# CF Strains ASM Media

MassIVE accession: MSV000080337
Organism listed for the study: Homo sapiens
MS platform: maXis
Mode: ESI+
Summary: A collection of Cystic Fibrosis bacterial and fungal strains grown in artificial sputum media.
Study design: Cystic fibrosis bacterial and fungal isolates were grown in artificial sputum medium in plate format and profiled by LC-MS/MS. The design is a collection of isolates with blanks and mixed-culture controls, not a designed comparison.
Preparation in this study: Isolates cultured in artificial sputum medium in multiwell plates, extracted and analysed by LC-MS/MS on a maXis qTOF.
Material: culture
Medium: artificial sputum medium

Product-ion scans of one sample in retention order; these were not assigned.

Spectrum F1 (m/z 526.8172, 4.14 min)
86.097	14%
110.074	15%
112.096	16%
120.082	13%
136.076	18%
158.071	13%
167.163	13%
171.114	17%
229.156	100%
230.154	26%
290.945	14%
302.152	14%
313.690	16%
341.176	14%
382.260	14%
425.211	13%
479.721	13%
488.229	19%

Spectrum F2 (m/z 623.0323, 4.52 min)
84.046	16%
86.102	18%
136.077	37%
189.142	19%
297.159	19%
315.167	18%
329.957	18%
351.967	27%
393.971	29%
395.222	17%
455.986	17%
475.993	34%
477.992	48%
540.005	65%
541.029	26%
558.019	37%
602.023	22%
623.033	100%

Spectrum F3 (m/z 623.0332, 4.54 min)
82.947	22%
98.106	30%
125.994	39%
145.051	22%
215.150	24%
312.006	24%
331.957	31%
393.968	43%
411.148	24%
455.990	27%
477.991	29%
478.990	27%
538.639	22%
540.010	100%
541.016	24%
557.100	23%
558.019	35%
623.036	88%

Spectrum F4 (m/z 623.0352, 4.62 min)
101.075	17%
110.066	19%
119.051	21%
166.191	19%
189.120	19%
213.125	18%
256.904	18%
315.955	19%
354.013	22%
393.971	43%
415.971	18%
455.986	22%
462.257	19%
477.995	24%
540.009	89%
590.640	18%
611.291	22%
623.035	100%

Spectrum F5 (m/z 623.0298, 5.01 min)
103.927	16%
171.110	17%
217.134	19%
229.924	18%
269.183	19%
281.169	18%
333.952	17%
354.232	19%
393.976	22%
415.982	23%
424.289	17%
455.997	21%
475.992	33%
477.986	35%
540.006	84%
558.018	45%
604.923	18%
623.031	100%

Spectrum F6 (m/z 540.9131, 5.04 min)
153.003	37%
200.954	21%
202.959	18%
209.061	24%
211.074	29%
274.031	20%
290.984	26%
352.947	100%
353.951	25%
354.946	44%
379.034	91%
380.030	28%
381.032	98%
381.080	16%
382.028	24%
444.928	16%
538.907	23%
540.914	44%

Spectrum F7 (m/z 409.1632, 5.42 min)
95.089	10%
105.073	19%
105.120	8%
111.044	10%
111.080	10%
121.063	11%
125.097	11%
129.101	9%
131.003	10%
133.991	12%
150.136	8%
154.945	12%
245.151	10%
271.166	8%
283.289	8%
295.872	8%
333.157	8%
409.159	100%

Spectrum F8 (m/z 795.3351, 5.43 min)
121.063	6%
145.036	7%
181.801	7%
185.115	8%
186.131	8%
306.758	7%
314.680	7%
324.943	7%
387.170	7%
407.724	6%
409.162	100%
410.167	37%
411.174	11%
461.112	7%
515.967	7%
581.189	6%
596.941	10%
791.448	6%

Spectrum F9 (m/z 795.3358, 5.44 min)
134.999	15%
136.079	16%
142.942	13%
199.196	13%
228.828	13%
237.153	14%
249.160	15%
270.107	15%
322.175	17%
326.263	16%
351.176	13%
387.174	12%
395.325	16%
409.161	100%
410.163	43%
411.169	19%
438.233	13%
721.656	13%

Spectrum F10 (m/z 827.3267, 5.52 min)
136.077	15%
184.116	9%
218.014	13%
262.832	14%
283.119	10%
297.019	12%
313.155	12%
409.150	12%
425.156	100%
426.163	44%
428.164	12%
559.044	10%
604.053	10%
606.772	12%
639.796	9%
677.053	11%
726.551	13%
786.083	12%

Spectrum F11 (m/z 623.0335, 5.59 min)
102.976	23%
185.009	24%
290.992	23%
318.103	23%
331.951	19%
393.970	26%
412.006	19%
458.737	21%
477.991	35%
492.979	22%
540.006	78%
540.110	20%
541.005	27%
550.214	20%
558.012	34%
617.537	25%
621.421	100%
623.025	77%

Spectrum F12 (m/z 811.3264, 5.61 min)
120.090	7%
137.057	8%
140.957	7%
142.949	9%
199.187	8%
209.168	8%
245.867	9%
389.214	7%
395.123	7%
409.162	94%
410.169	22%
411.170	7%
425.140	100%
426.141	39%
427.134	27%
541.108	7%
571.026	8%
672.348	7%

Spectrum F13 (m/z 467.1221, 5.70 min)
91.057	11%
101.023	13%
143.004	9%
159.077	8%
160.047	8%
162.057	9%
176.958	8%
204.992	9%
221.050	11%
244.868	11%
276.912	13%
300.985	9%
326.942	7%
328.158	10%
353.194	9%
373.022	7%
409.160	100%
410.166	13%

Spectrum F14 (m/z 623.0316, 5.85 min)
178.134	19%
264.271	26%
269.013	23%
282.277	40%
312.343	18%
351.153	19%
351.970	18%
393.969	27%
409.163	21%
413.970	26%
456.029	23%
477.980	48%
478.987	27%
519.988	19%
540.007	73%
558.017	49%
602.025	20%
623.030	100%

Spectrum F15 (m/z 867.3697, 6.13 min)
112.087	6%
163.978	4%
185.082	4%
309.860	4%
364.710	4%
401.068	3%
415.199	4%
437.199	12%
438.197	7%
453.167	100%
453.909	4%
454.170	30%
454.279	3%
455.167	14%
456.155	5%
523.857	4%
680.044	4%
715.798	4%

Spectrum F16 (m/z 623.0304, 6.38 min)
126.059	18%
177.005	18%
228.062	20%
310.768	17%
349.245	18%
351.959	19%
368.791	18%
402.854	21%
416.172	17%
475.992	21%
477.988	32%
532.285	17%
540.002	100%
541.007	17%
558.025	45%
558.146	21%
606.429	19%
623.031	99%

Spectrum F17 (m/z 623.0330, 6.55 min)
179.122	25%
245.101	17%
283.017	80%
283.199	15%
310.996	16%
371.970	19%
381.158	19%
444.200	15%
460.020	17%
476.985	17%
477.990	30%
493.995	18%
540.003	100%
541.012	18%
558.009	32%
559.012	25%
621.417	17%
623.028	52%

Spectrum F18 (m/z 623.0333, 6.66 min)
170.996	23%
195.026	21%
248.935	22%
283.021	50%
295.161	27%
333.948	24%
390.690	24%
415.106	31%
457.977	25%
477.983	54%
496.052	25%
522.135	21%
540.003	100%
540.092	33%
558.013	58%
621.307	39%
621.419	24%
623.030	88%

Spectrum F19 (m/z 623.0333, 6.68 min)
109.107	33%
160.941	36%
203.055	53%
269.941	33%
291.933	30%
296.279	31%
349.967	30%
393.974	30%
403.996	30%
413.973	41%
455.984	46%
475.997	59%
477.986	85%
523.235	44%
540.009	100%
541.003	57%
558.023	62%
623.032	99%

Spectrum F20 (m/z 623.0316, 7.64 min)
155.017	37%
267.955	43%
323.275	38%
354.009	42%
393.982	57%
439.895	35%
450.300	34%
455.987	44%
477.982	74%
479.976	41%
528.280	40%
540.004	94%
542.011	37%
558.025	57%
619.434	72%
620.109	40%
621.169	34%
623.032	100%

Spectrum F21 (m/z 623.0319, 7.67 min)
133.096	30%
151.156	42%
157.125	32%
164.934	35%
184.083	40%
185.949	33%
213.128	28%
281.165	30%
291.980	29%
315.096	33%
352.941	29%
393.971	60%
394.100	31%
540.005	100%
540.998	39%
558.019	56%
620.445	34%
623.032	73%

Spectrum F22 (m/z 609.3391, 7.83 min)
104.111	7%
138.130	6%
169.070	6%
184.077	15%
229.161	5%
239.242	5%
303.231	5%
311.342	5%
343.220	5%
377.021	5%
415.292	5%
422.788	5%
425.428	5%
467.377	12%
518.186	6%
527.070	5%
605.401	5%
609.339	100%

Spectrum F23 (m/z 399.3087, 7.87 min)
85.066	12%
97.104	11%
109.067	11%
109.104	9%
109.138	12%
155.146	13%
184.074	16%
212.235	10%
228.161	13%
256.185	11%
264.272	17%
274.951	11%
297.200	11%
297.296	9%
337.211	9%
343.228	10%
381.364	10%
399.305	100%

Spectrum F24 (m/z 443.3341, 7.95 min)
85.101	16%
164.929	10%
263.080	14%
272.156	6%
308.920	7%
328.233	9%
365.318	9%
368.337	9%
373.118	8%
373.198	9%
395.372	6%
401.367	9%
405.151	6%
405.339	8%
415.653	7%
440.362	8%
441.218	7%
443.334	100%

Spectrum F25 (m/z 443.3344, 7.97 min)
81.070	6%
142.954	6%
158.094	7%
164.932	8%
164.986	7%
176.155	6%
195.063	8%
200.103	8%
205.054	7%
253.022	7%
284.267	7%
291.267	8%
324.330	8%
358.237	6%
385.178	8%
399.243	8%
426.376	6%
443.334	100%

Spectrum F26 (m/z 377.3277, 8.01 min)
89.064	59%
96.090	25%
102.093	50%
107.048	34%
141.066	46%
143.082	60%
182.085	72%
183.114	33%
184.070	38%
186.130	54%
196.094	33%
209.108	41%
227.111	45%
237.138	100%
261.091	32%
264.268	46%
375.325	37%

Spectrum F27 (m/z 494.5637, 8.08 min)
123.046	11%
123.119	11%
139.010	11%
149.047	12%
151.114	16%
183.081	9%
211.087	10%
243.095	11%
298.315	9%
332.098	13%
349.156	14%
354.368	8%
377.268	10%
426.277	14%
477.818	17%
478.326	10%
492.366	10%
494.565	100%

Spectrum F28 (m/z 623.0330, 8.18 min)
140.905	27%
217.946	24%
229.135	26%
247.932	21%
251.047	21%
252.276	22%
264.268	26%
265.280	21%
302.179	21%
334.940	23%
341.311	21%
393.968	42%
439.412	39%
478.978	22%
540.001	76%
584.860	24%
620.379	21%
623.033	100%

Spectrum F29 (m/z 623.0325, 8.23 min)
95.087	22%
99.999	29%
209.084	27%
246.925	25%
264.269	100%
287.931	26%
351.012	26%
353.949	39%
393.976	36%
455.990	49%
477.992	47%
478.752	23%
479.000	35%
540.004	40%
541.006	24%
549.398	23%
562.536	24%
623.027	85%

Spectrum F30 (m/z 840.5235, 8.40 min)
125.001	10%
179.125	10%
184.076	100%
184.105	13%
207.029	14%
245.160	11%
463.232	10%
507.034	11%
577.531	27%
579.531	13%
658.596	11%
779.398	12%
781.586	15%
782.564	43%
782.570	37%
783.573	22%
784.417	10%
837.594	10%

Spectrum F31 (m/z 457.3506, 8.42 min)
124.127	11%
136.080	9%
155.015	9%
168.089	10%
170.101	11%
171.108	9%
189.036	9%
197.117	8%
261.024	9%
266.165	10%
283.701	9%
315.210	11%
324.284	10%
384.207	10%
396.334	12%
439.279	11%
451.516	10%
457.349	100%

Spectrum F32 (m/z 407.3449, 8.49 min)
86.048	11%
95.089	12%
121.111	14%
125.005	15%
133.091	11%
134.076	14%
144.082	13%
157.003	14%
163.015	11%
184.074	100%
185.074	12%
199.010	13%
247.240	13%
264.271	33%
264.310	12%
265.283	15%
266.278	13%
347.304	13%

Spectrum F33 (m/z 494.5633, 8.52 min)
121.019	7%
157.011	8%
158.091	7%
167.147	7%
181.072	8%
184.072	7%
192.966	8%
254.294	6%
256.267	7%
270.316	8%
309.339	8%
353.257	7%
418.234	7%
419.210	7%
435.192	7%
455.358	7%
471.292	7%
494.566	100%

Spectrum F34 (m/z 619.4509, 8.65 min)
115.076	47%
118.094	52%
175.135	44%
175.162	48%
216.937	44%
219.133	55%
219.201	49%
263.161	45%
305.249	39%
376.458	54%
387.354	51%
432.257	45%
475.401	39%
477.368	39%
613.592	45%
615.583	40%
616.580	100%
617.457	46%

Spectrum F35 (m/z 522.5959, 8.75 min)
149.052	6%
152.078	7%
156.135	7%
171.126	9%
228.233	7%
241.217	8%
269.826	7%
270.305	6%
270.327	7%
285.216	7%
294.250	7%
311.304	7%
355.128	8%
384.285	8%
387.236	8%
439.245	6%
520.390	7%
522.595	100%

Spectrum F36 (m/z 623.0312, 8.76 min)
89.059	28%
98.074	27%
221.124	30%
264.270	77%
307.116	29%
331.955	35%
335.967	29%
374.932	29%
393.982	38%
439.291	26%
455.985	27%
475.990	28%
540.006	83%
558.022	29%
620.482	69%
621.305	49%
621.488	37%
623.030	100%

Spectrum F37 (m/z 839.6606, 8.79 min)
87.102	17%
184.075	100%
204.089	22%
293.109	12%
478.331	15%
579.533	14%
579.627	13%
599.502	13%
600.496	14%
698.592	14%
722.489	13%
723.494	18%
723.529	14%
780.601	21%
782.561	40%
783.566	12%
837.586	14%
837.673	16%

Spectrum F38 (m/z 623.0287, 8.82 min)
252.263	30%
264.269	31%
265.278	32%
313.274	30%
321.401	33%
351.958	42%
388.230	40%
413.987	58%
434.061	34%
448.287	34%
532.500	31%
539.301	48%
540.008	95%
558.001	39%
611.151	46%
619.287	31%
620.529	50%
623.034	100%

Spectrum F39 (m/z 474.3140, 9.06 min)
93.059	13%
103.124	15%
147.119	15%
153.009	14%
175.038	13%
250.061	41%
252.046	18%
269.268	15%
306.125	100%
307.123	16%
324.287	17%
362.191	73%
363.192	22%
364.388	14%
398.302	14%
434.325	17%
472.337	15%
472.375	21%

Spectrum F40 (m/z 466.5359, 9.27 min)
115.074	8%
134.088	9%
172.181	11%
175.149	9%
184.071	10%
200.019	8%
214.255	16%
230.249	10%
236.881	10%
242.285	18%
270.313	9%
306.939	13%
336.317	11%
387.436	8%
452.390	10%
464.350	17%
464.524	9%
466.536	100%

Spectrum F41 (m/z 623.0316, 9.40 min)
107.969	35%
117.085	36%
172.115	38%
184.078	49%
189.134	31%
252.273	30%
264.270	100%
282.283	53%
389.261	42%
457.720	33%
604.603	45%
605.088	30%
605.596	34%
619.370	39%
619.461	31%
621.084	32%
621.353	33%
623.032	92%

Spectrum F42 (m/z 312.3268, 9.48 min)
83.050	9%
88.077	29%
107.089	6%
132.086	15%
146.060	13%
148.090	18%
185.209	12%
189.117	8%
214.226	16%
228.227	13%
230.137	9%
237.055	6%
268.296	13%
285.088	17%
285.176	7%
310.312	7%
312.328	100%

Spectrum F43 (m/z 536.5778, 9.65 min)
95.083	6%
96.090	6%
140.071	7%
171.082	6%
172.178	7%
233.227	6%
235.134	8%
256.266	10%
264.268	7%
281.303	7%
282.281	15%
284.295	16%
284.341	6%
299.309	9%
324.337	7%
339.261	6%
533.382	8%
536.577	100%

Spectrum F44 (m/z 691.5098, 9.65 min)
117.059	21%
124.049	14%
184.077	38%
211.099	18%
214.115	13%
252.267	14%
272.044	14%
286.308	17%
293.173	14%
320.230	14%
321.241	15%
349.178	22%
350.271	14%
543.298	15%
688.625	14%
688.686	26%
689.502	26%
691.515	100%

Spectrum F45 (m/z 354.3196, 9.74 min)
84.084	12%
96.086	16%
104.111	12%
110.107	13%
117.077	20%
125.001	68%
158.156	15%
166.059	14%
172.118	14%
172.940	12%
184.074	100%
185.076	13%
256.265	17%
264.270	20%
265.274	15%
266.278	12%
280.262	14%
336.127	11%

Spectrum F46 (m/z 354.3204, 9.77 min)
44.959	13%
80.053	10%
85.104	13%
86.102	13%
97.047	10%
98.984	21%
104.107	15%
125.002	20%
184.076	100%
185.078	23%
199.864	13%
226.046	10%
256.283	10%
264.087	11%
264.269	66%
265.276	23%
266.295	12%
296.149	12%

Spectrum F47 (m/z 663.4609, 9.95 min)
133.086	15%
184.890	14%
252.275	15%
264.270	100%
278.289	14%
491.339	14%
495.264	19%
519.429	14%
537.577	15%
551.322	48%
552.345	30%
553.331	21%
582.368	15%
607.383	35%
608.397	37%
618.617	14%
630.618	14%
661.443	23%

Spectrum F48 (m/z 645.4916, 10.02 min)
157.127	14%
185.074	10%
215.167	15%
262.252	13%
263.258	10%
264.271	15%
269.239	10%
280.260	11%
282.280	11%
293.695	10%
349.268	10%
417.231	14%
429.279	11%
431.283	11%
599.527	19%
623.470	12%
643.361	12%
645.492	100%

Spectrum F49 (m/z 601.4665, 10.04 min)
87.044	9%
118.085	8%
133.105	8%
162.080	7%
173.160	8%
175.156	7%
177.122	7%
264.161	7%
264.266	7%
316.796	8%
375.032	8%
375.211	8%
389.061	7%
439.528	7%
487.320	9%
586.597	6%
599.447	8%
601.464	100%

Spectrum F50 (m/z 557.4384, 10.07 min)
98.985	10%
109.104	10%
121.092	8%
127.148	7%
132.102	8%
133.075	7%
140.069	7%
228.256	7%
270.289	8%
276.237	9%
280.272	9%
283.265	7%
325.211	8%
362.307	7%
407.362	8%
459.277	7%
499.408	8%
557.440	100%

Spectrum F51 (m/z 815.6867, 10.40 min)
157.170	7%
184.075	100%
185.077	10%
255.161	6%
264.269	49%
265.272	9%
604.603	8%
616.601	22%
617.507	8%
617.606	9%
634.606	13%
635.617	11%
796.674	17%
797.708	9%
812.612	7%
813.526	8%
813.608	8%
815.681	8%

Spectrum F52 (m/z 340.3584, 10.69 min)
60.998	9%
102.091	10%
103.100	10%
107.065	9%
111.084	11%
121.105	12%
142.125	8%
146.019	9%
158.985	11%
187.187	10%
200.201	10%
222.041	10%
295.697	9%
298.160	9%
303.158	9%
338.208	11%
338.344	10%
340.361	100%

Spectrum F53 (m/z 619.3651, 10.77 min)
152.108	15%
241.155	12%
242.283	11%
250.977	11%
251.131	13%
264.277	21%
265.261	11%
265.290	12%
322.210	14%
432.389	11%
517.453	12%
575.409	11%
604.637	13%
611.388	11%
615.617	11%
617.505	26%
617.566	13%
619.368	100%

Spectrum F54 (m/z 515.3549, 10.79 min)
166.080	12%
256.273	10%
283.258	24%
284.262	10%
290.020	13%
311.192	11%
314.313	10%
323.314	12%
363.783	10%
369.326	12%
407.346	11%
411.280	13%
411.505	10%
469.307	13%
485.189	10%
512.509	25%
513.414	20%
515.356	100%

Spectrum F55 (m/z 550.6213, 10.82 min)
124.091	12%
142.941	11%
151.121	11%
256.256	11%
263.166	12%
268.310	12%
270.318	11%
282.277	14%
282.322	18%
300.295	11%
310.301	12%
443.215	13%
499.771	14%
508.497	12%
535.522	14%
547.340	11%
548.258	12%
550.627	100%

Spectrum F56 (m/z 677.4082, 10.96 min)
87.047	17%
95.089	16%
118.133	14%
120.070	13%
198.977	14%
199.926	14%
229.143	17%
247.247	13%
248.248	16%
335.221	14%
381.152	16%
589.581	14%
615.506	13%
616.569	15%
630.372	13%
675.474	27%
675.515	22%
677.404	100%

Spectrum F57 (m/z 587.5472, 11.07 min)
109.102	7%
158.021	10%
177.127	8%
248.173	9%
252.245	8%
263.264	8%
266.292	11%
274.249	8%
320.262	7%
335.304	6%
369.265	11%
383.183	7%
525.324	10%
557.353	6%
568.601	9%
584.474	10%
585.526	15%
587.548	100%

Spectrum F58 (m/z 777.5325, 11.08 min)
159.135	37%
161.120	40%
175.135	33%
176.136	39%
206.157	36%
206.908	38%
222.112	38%
253.215	34%
264.181	34%
320.223	39%
322.221	39%
381.251	38%
400.237	44%
520.519	54%
597.497	43%
658.606	34%
721.474	100%
775.610	36%

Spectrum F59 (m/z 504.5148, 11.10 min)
120.083	17%
121.085	15%
142.161	20%
170.113	18%
198.899	16%
205.245	19%
256.265	27%
257.220	21%
270.319	19%
276.161	17%
321.319	16%
348.280	17%
357.180	25%
452.987	20%
457.283	36%
458.283	21%
502.430	16%
504.512	100%

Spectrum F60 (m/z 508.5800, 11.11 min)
133.084	5%
141.153	5%
241.293	5%
254.283	6%
256.267	9%
256.307	5%
268.304	5%
269.309	5%
281.302	5%
284.295	8%
337.335	5%
398.414	5%
491.362	5%
505.286	7%
506.480	5%
506.538	5%
506.571	5%
508.580	100%
